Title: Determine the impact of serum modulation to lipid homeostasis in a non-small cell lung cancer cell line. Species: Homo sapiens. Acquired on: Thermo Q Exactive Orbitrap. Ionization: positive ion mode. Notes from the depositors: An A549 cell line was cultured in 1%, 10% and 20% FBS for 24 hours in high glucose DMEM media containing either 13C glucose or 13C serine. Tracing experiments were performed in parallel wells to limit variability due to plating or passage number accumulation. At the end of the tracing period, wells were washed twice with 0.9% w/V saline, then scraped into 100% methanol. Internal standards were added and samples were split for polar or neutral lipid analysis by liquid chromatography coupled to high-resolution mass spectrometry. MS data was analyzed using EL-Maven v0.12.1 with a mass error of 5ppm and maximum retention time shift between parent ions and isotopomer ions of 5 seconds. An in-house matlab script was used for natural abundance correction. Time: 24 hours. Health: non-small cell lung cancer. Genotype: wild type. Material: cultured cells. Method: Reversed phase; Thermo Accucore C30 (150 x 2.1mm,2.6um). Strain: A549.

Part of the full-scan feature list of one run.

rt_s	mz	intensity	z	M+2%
1134	761.627	1.1e6	1	-
1134	759.623	1.1e6	-	-
1135	751.596	3.3e6	1	29
1135	515.413	2.3e6	1	-
1135	800.616	9.9e6	1	28
1135	785.637	3.3e6	1	102
1135	783.630	2.6e6	1	-
1135	782.627	1.5e6	-	-
1136	779.629	3.9e7	1	-
1136	774.601	2.7e7	1	23
1136	777.611	2.6e7	1	-
1136	803.626	9.5e6	1	42
1136	776.559	7.9e6	1	13
1136	825.660	1.6e6	-	-
1136	821.645	1.1e6	-	-
1136	718.575	1.8e7	1	-
1136	729.611	2.1e6	-	-
1136	823.653	1.4e6	-	-
1136	796.581	1.2e6	-	-
1137	726.601	3.9e6	1	-
1137	724.595	2.8e6	-	-
1137	788.646	1.6e6	-	-
1137	840.638	1.4e6	-	-
1137	732.621	1.3e6	-	-
1138	758.223	4.5e7	1	60
1138	812.616	1.7e7	-	-
1138	789.648	2.5e6	1	48
1138	841.641	2.4e6	1	75
1138	806.635	1.5e6	1	-
1138	827.666	1.3e6	1	63
1138	824.656	1.1e6	-	-
1138	728.608	4.3e6	-	-
1138	730.615	3.0e6	-	-
1138	722.588	2.0e6	1	-
1139	838.631	3.0e6	-	-
1139	725.598	1.4e6	-	-
1139	744.591	5.9e7	1	-
1139	766.573	2.3e6	1	-
1139	773.616	2.1e6	-	-
1140	770.606	1.9e7	1	10
1141	737.586	5.3e6	1	-
1141	589.567	1.2e6	1	8
1141	732.555	3.3e6	1	13
1142	770.571	2.4e6	-	-
1142	735.564	1.8e6	1	-
1142	877.322	6.5e6	1	4
1142	860.295	6.3e6	1	6
1142	905.353	1.1e6	1	-
1143	705.554	8.7e6	1	18
1143	724.526	2.3e6	1	8
1143	771.573	1.1e6	-	-
1144	702.544	2.9e7	1	14
1144	713.580	1.8e6	1	97
1144	711.574	1.5e6	1	-
1145	794.606	1.1e7	1	-
1145	731.570	2.7e6	1	17
1146	728.560	8.7e6	1	14
1146	731.628	3.8e6	1	99
1146	820.621	2.2e6	1	-
1146	720.591	1.4e7	1	10
1146	757.642	7.4e6	1	92
1146	723.601	5.9e6	-	-
1146	761.655	4.3e6	-	-
1146	735.642	3.1e6	1	62
1146	729.621	2.7e6	-	-
1146	754.632	2.4e6	-	-
1146	739.655	1.7e6	1	97
1146	743.669	1.4e6	1	68
1146	725.608	1.1e6	-	-
1147	522.597	2.5e6	1	6
1148	774.541	3.0e6	1	-
1148	777.550	1.4e6	1	-
1149	752.559	4.5e7	1	15
1149	755.569	2.4e7	1	30
1149	746.607	7.2e7	1	15
1149	749.616	2.8e7	1	20
1149	775.631	6.4e6	1	-
1149	755.635	5.3e6	1	-
1149	753.629	3.4e6	-	-
1149	763.662	1.9e6	-	-
1149	587.535	1.2e6	1	20
1150	772.621	2.3e7	1	14
1150	762.658	1.5e6	-	-
1150	781.584	1.1e6	1	40
1150	778.574	1.3e6	-	-
1150	613.550	1.3e6	1	21
1151	768.588	2.2e6	-	-
1154	796.586	1.1e6	1	31
1155	796.622	7.6e6	1	11
1155	794.709	6.2e6	1	11
1155	599.610	4.1e6	1	6
1155	799.632	3.6e6	1	-
1155	581.599	1.9e6	1	8
1156	770.571	6.8e6	1	20
1156	773.580	1.1e6	1	-
1157	785.654	4.3e6	1	20
1158	822.636	1.8e6	1	-
1158	836.613	1.1e6	-	-
1158	801.640	1.1e6	-	-
1158	769.625	4.3e6	-	-
